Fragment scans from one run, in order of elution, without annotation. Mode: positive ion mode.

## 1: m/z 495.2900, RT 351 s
mass_to_charge <- c(80.9481, 95.0854, 119.0855, 155.0102, 177.1639, 216.1023, 306.7414, 317.9630, 434.3115, 435.3116, 495.2849)
I <- c(99, 83, 84, 83, 102, 115, 73, 74, 138, 124, 999)

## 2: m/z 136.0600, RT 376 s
mass_to_charge <- c(54.0343, 136.0618)
I <- c(19, 999)

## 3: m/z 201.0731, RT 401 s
mass_to_charge <- c(74.0966, 81.9513, 89.0057, 128.1436, 201.0734)
I <- c(40, 41, 44, 172, 999)

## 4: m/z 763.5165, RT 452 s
mass_to_charge <- c(59.0608, 60.0448, 101.0709)
I <- c(398, 111, 999)

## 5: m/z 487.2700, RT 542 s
mass_to_charge <- c(73.0287, 83.0892, 89.0597, 133.0859)
I <- c(999, 59, 869, 409)

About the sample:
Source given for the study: environmental samples
Mass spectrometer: Q Exactive
Preparation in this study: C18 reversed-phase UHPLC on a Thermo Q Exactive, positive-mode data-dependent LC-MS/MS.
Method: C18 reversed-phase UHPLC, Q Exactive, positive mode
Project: EMP 500 Metabolomics
Tags: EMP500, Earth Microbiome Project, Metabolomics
